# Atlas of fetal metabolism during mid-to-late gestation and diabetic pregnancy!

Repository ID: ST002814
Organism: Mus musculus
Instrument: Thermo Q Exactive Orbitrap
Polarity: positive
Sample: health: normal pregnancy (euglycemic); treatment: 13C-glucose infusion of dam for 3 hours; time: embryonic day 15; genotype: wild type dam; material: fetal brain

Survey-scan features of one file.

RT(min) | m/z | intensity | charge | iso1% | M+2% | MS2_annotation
1.42 | 504.323 | 3.9e7 | 1 | 32 | 5 |
1.42 | 532.354 | 2.2e6 | 1 | 36 | - |
1.42 | 836.543 | 1.3e6 | 1 | 47 | 28 |
1.42 | 487.296 | 1.1e6 | - | - | - |
1.42 | 590.359 | 1.1e6 | 1 | 36 | - |
1.42 | 904.589 | 8.4e5 | 1 | 48 | - |
1.42 | 518.338 | 5.5e5 | - | - | - |
1.42 | 812.543 | 5.0e5 | 1 | 37 | - |
1.42 | 680.479 | 4.8e5 | 1 | 50 | - |
1.42 | 884.542 | 4.8e5 | - | - | - |
1.42 | 902.575 | 4.6e5 | 1 | 67 | - |
1.42 | 774.541 | 4.2e5 | 1 | 46 | - |
1.42 | 801.552 | 3.3e5 | - | - | - |
1.42 | 441.787 | 2.7e5 | - | - | - |
1.42 | 672.341 | 2.7e5 | - | - | - |
1.47 | 808.583 | 9.9e6 | 1 | 51 | - |
1.47 | 806.568 | 9.0e6 | 1 | 53 | - |
1.47 | 780.552 | 4.8e6 | 1 | 45 | - |
1.47 | 654.331 | 4.3e6 | 1 | 39 | 7 |
1.47 | 832.583 | 3.0e6 | 1 | 49 | - |
1.47 | 834.598 | 2.6e6 | 1 | 50 | - |
1.47 | 804.552 | 1.9e6 | 1 | 58 | - |
1.47 | 754.536 | 1.9e6 | 1 | 47 | - |
1.47 | 836.612 | 1.5e6 | 1 | 44 | 28 |
1.47 | 419.315 | 1.3e6 | 1 | 27 | - |
1.47 | 638.336 | 1.3e6 | 1 | 37 | - |
1.47 | 764.520 | 9.4e5 | 1 | 68 | - |
1.47 | 794.603 | 8.1e5 | 1 | 46 | 23 |
1.47 | 748.525 | 8.0e5 | 1 | 54 | - |
1.47 | 702.506 | 7.5e5 | 1 | 58 | - |
1.47 | 300.198 | 6.4e5 | 2 | 41 | - |
1.47 | 790.536 | 5.8e5 | 1 | 69 | - |
1.47 | 766.534 | 5.8e5 | 1 | 42 | - |
1.47 | 89.842 | 4.9e5 | - | - | - |
1.47 | 376.341 | 4.8e5 | - | - | - |
1.47 | 89.618 | 4.8e5 | - | - | - |
1.47 | 740.521 | 4.7e5 | 1 | 43 | - |
1.47 | 256.850 | 4.5e5 | - | - | - |
1.47 | 750.539 | 4.5e5 | 1 | 42 | - |
1.47 | 724.526 | 3.9e5 | 1 | 50 | - |
1.47 | 351.243 | 3.4e5 | 3 | 45 | - |
1.47 | 389.253 | 3.2e5 | 3 | 56 | - |
1.47 | 81.617 | 3.1e5 | - | - | - |
1.47 | 90.066 | 3.0e5 | - | - | - |
1.47 | 732.484 | 2.9e5 | - | - | - |
1.47 | 854.567 | 2.9e5 | - | - | - |
1.47 | 732.760 | 2.6e5 | - | - | - |
1.47 | 89.953 | 2.5e5 | - | - | - |
1.47 | 485.289 | 2.5e5 | - | - | - |
1.47 | 818.604 | 2.5e5 | - | - | - |
1.47 | 637.303 | 2.4e5 | - | - | - |
1.47 | 86.727 | 2.4e5 | - | - | - |
1.47 | 89.729 | 2.4e5 | - | - | - |
1.52 | 732.552 | 5.7e7 | 1 | 44 | 16 |
1.52 | 760.583 | 4.3e7 | 1 | 46 | 13 | PC 34:1, C42H82NO8P [M+H]+
1.52 | 758.568 | 2.4e7 | 1 | 46 | - |
1.52 | 782.568 | 1.9e7 | 1 | 49 | - |
1.52 | 730.537 | 1.2e7 | 1 | 46 | - |
1.52 | 704.521 | 9.8e6 | 1 | 40 | - | PC 30:1, C38H74NO8P [M+H]+
1.52 | 706.536 | 9.7e6 | 1 | 42 | 13 | PC 30:0, C38H76NO8P [M+H]+
1.52 | 786.599 | 9.4e6 | 1 | 45 | 22 | PC 36:2, C44H84NO8P [M+H]+
1.52 | 810.598 | 6.9e6 | 1 | 45 | 19 |
1.52 | 391.283 | 6.3e6 | 1 | 26 | 6 |
1.52 | 756.552 | 3.9e6 | 1 | 47 | - |
1.52 | 81.394 | 3.3e6 | - | - | - |
1.52 | 768.567 | 2.5e6 | 1 | 47 | 15 |
1.52 | 502.315 | 2.1e6 | 1 | 32 | - |
1.52 | 678.505 | 2.0e6 | 1 | 39 | 15 |
1.52 | 728.521 | 1.7e6 | 1 | 46 | - |
1.52 | 81.506 | 1.4e6 | - | - | - |
1.52 | 84.285 | 1.4e6 | - | - | - |
1.52 | 327.336 | 1.3e6 | 1 | 23 | - |
1.52 | 378.248 | 1.3e6 | 1 | 21 | - |
1.52 | 84.620 | 1.1e6 | - | - | - |
1.52 | 86.951 | 1.0e6 | - | - | - |
1.52 | 282.335 | 9.4e5 | - | - | - |
1.52 | 338.341 | 8.8e5 | 1 | 24 | - |
1.52 | 778.536 | 8.7e5 | 1 | 53 | - |
1.52 | 718.572 | 8.2e5 | 1 | 41 | - |
1.52 | 81.170 | 7.0e5 | - | - | - |
1.52 | 149.023 | 7.0e5 | - | - | - |
1.52 | 918.575 | 6.8e5 | 1 | 53 | - |
1.52 | 746.567 | 6.6e5 | 1 | 42 | - |
1.52 | 744.588 | 6.6e5 | 1 | 40 | - |
1.52 | 384.771 | 6.5e5 | 2 | 36 | - |
1.52 | 84.396 | 6.1e5 | - | - | - |
1.52 | 830.568 | 6.1e5 | 1 | 61 | - |
1.52 | 792.588 | 5.4e5 | 1 | 39 | - |
1.52 | 718.537 | 5.3e5 | 1 | 48 | 27 |
1.52 | 78.279 | 5.3e5 | - | - | - |
1.52 | 78.503 | 5.1e5 | - | - | - |
1.52 | 87.063 | 4.9e5 | - | - | - |
1.52 | 468.190 | 4.8e5 | - | - | - |
1.52 | 452.321 | 4.6e5 | - | - | - |
1.52 | 304.248 | 4.5e5 | - | - | - |
1.52 | 87.399 | 4.5e5 | - | - | - |
1.52 | 399.250 | 4.1e5 | - | - | - |
1.52 | 342.311 | 4.1e5 | - | - | - |
1.52 | 312.325 | 3.9e5 | - | - | - |
1.52 | 744.553 | 3.7e5 | - | - | - |
1.52 | 438.378 | 3.6e5 | - | - | - |
1.52 | 792.550 | 3.3e5 | 1 | 58 | - |
1.52 | 294.860 | 3.0e5 | - | - | - |
1.52 | 91.287 | 2.9e5 | - | - | - |
1.52 | 726.504 | 2.7e5 | - | - | - |
1.52 | 84.732 | 2.6e5 | - | - | - |
1.52 | 732.329 | 2.6e5 | - | - | - |
1.52 | 78.391 | 2.3e5 | - | - | - |
1.56 | 282.401 | 2.3e6 | 1 | 21 | - |
1.56 | 310.310 | 1.4e6 | 1 | 22 | - |
1.56 | 279.159 | 8.0e5 | 1 | 22 | - |
1.56 | 746.603 | 7.7e5 | 1 | 51 | - |
1.56 | 361.221 | 6.3e5 | - | - | - |
1.56 | 304.260 | 6.0e5 | - | - | - |
1.56 | 563.897 | 5.5e5 | - | - | - |
1.56 | 247.241 | 4.8e5 | - | - | - |
1.56 | 280.386 | 4.8e5 | - | - | - |
1.56 | 280.277 | 4.0e5 | - | - | - |
1.56 | 293.190 | 3.9e5 | - | - | - |
1.56 | 282.313 | 3.6e5 | - | - | - |
1.56 | 466.174 | 3.4e5 | - | - | - |
1.56 | 488.357 | 3.2e5 | - | - | - |
1.56 | 408.367 | 3.2e5 | - | - | - |
1.56 | 451.163 | 2.7e5 | - | - | - |
1.56 | 299.258 | 2.6e5 | - | - | - |
1.56 | 444.331 | 2.5e5 | - | - | - |
1.56 | 760.654 | 2.5e5 | - | - | - |
1.56 | 83.085 | 2.3e5 | - | - | - |
1.61 | 282.278 | 2.7e8 | 1 | 20 | 2 |
1.61 | 563.550 | 9.5e7 | 1 | 40 | - |
1.61 | 280.263 | 6.9e7 | 1 | 20 | 3 |
1.61 | 561.534 | 2.2e7 | 1 | 40 | - |
1.61 | 299.305 | 1.6e7 | 1 | 19 | 2 | C18H39N2O+
1.61 | 565.564 | 9.4e6 | 1 | 40 | 7 |
1.61 | 297.289 | 9.2e6 | 1 | 20 | - |
1.61 | 284.294 | 9.2e6 | 1 | 21 | 2 |
1.61 | 263.236 | 2.4e6 | 1 | 20 | - | C18H31O+
1.61 | 559.519 | 1.8e6 | 1 | 40 | - |
1.61 | 265.252 | 1.4e6 | 1 | 22 | - |
1.61 | 404.219 | 1.2e6 | 1 | 22 | 25 |
1.61 | 591.581 | 9.8e5 | 1 | 40 | - |
1.61 | 619.612 | 5.9e5 | 1 | 50 | - |
1.61 | 593.597 | 5.2e5 | - | - | - |
1.61 | 70.569 | 4.6e5 | - | - | - |
1.61 | 394.352 | 4.2e5 | - | - | - |
1.61 | 245.226 | 4.2e5 | - | - | - |
1.61 | 301.321 | 3.5e5 | - | - | - |
1.61 | 273.290 | 3.3e5 | - | - | - |
1.61 | 323.305 | 3.1e5 | - | - | - |
1.61 | 668.463 | 3.1e5 | - | - | - |
1.61 | 271.226 | 3.0e5 | - | - | - |
1.61 | 350.326 | 2.9e5 | - | - | - |
1.66 | 256.263 | 1.7e7 | 1 | 18 | 1 |
1.66 | 537.534 | 1.5e7 | 1 | 38 | 6 | C34H69N2O2+
1.66 | 404.206 | 8.6e6 | 1 | 25 | 3 | C22H30NO6+
1.66 | 298.273 | 2.3e6 | 1 | 18 | - |
1.66 | 387.179 | 2.3e6 | 1 | 26 | - |
1.66 | 282.152 | 2.1e6 | - | - | - |
1.66 | 278.247 | 2.1e6 | 1 | 18 | 18 |
1.66 | 535.519 | 1.9e6 | 1 | 38 | - |
1.66 | 243.182 | 1.8e6 | 2 | 36 | - |
1.66 | 282.230 | 1.6e6 | - | - | - |
1.66 | 387.192 | 8.7e5 | 1 | 27 | - |
1.66 | 511.519 | 7.9e5 | 1 | 42 | - |
1.66 | 325.321 | 6.4e5 | 1 | 34 | - |
1.66 | 282.214 | 5.1e5 | - | - | - |
1.66 | 420.201 | 4.7e5 | - | - | - |
1.66 | 283.117 | 4.2e5 | - | - | - |
1.66 | 563.413 | 4.1e5 | - | - | - |
1.66 | 198.185 | 4.1e5 | - | - | - |
1.66 | 703.574 | 4.0e5 | - | - | - |
1.66 | 282.304 | 3.8e5 | - | - | - |
1.66 | 280.215 | 3.7e5 | - | - | - |
1.66 | 292.226 | 3.2e5 | - | - | - |
1.66 | 282.346 | 3.0e5 | - | - | - |
1.66 | 304.174 | 2.8e5 | - | - | - |
1.66 | 302.245 | 2.5e5 | - | - | - |
1.71 | 228.232 | 1.6e6 | 1 | 16 | - |
1.71 | 296.258 | 1.6e6 | 1 | 18 | - |
1.71 | 316.284 | 1.4e6 | 1 | 22 | - |
1.71 | 219.187 | 1.2e6 | - | - | - |
1.71 | 316.320 | 1.2e6 | 1 | 27 | - |
1.71 | 509.503 | 1.1e6 | 1 | 36 | - |
1.71 | 314.268 | 9.7e5 | 1 | 25 | - |
1.71 | 200.200 | 9.2e5 | - | - | - |
1.71 | 294.242 | 8.4e5 | 1 | 28 | - |
1.71 | 282.221 | 8.1e5 | - | - | - |
1.71 | 280.313 | 5.4e5 | - | - | - |
1.71 | 419.169 | 5.2e5 | 1 | 32 | - |
1.71 | 481.472 | 4.6e5 | 1 | 46 | - |
1.71 | 191.164 | 4.4e5 | - | - | - |
1.71 | 436.196 | 3.6e5 | - | - | - |
1.71 | 428.373 | 3.5e5 | - | - | - |
1.71 | 310.237 | 3.5e5 | - | - | - |
1.71 | 403.174 | 3.0e5 | - | - | - |
1.71 | 328.247 | 2.7e5 | - | - | - |
1.71 | 526.292 | 2.3e5 | - | - | - |
1.76 | 258.279 | 8.1e6 | 1 | 15 | - |
1.76 | 288.289 | 4.8e6 | 1 | 18 | - |
1.76 | 163.133 | 3.6e6 | 1 | 8 | - |
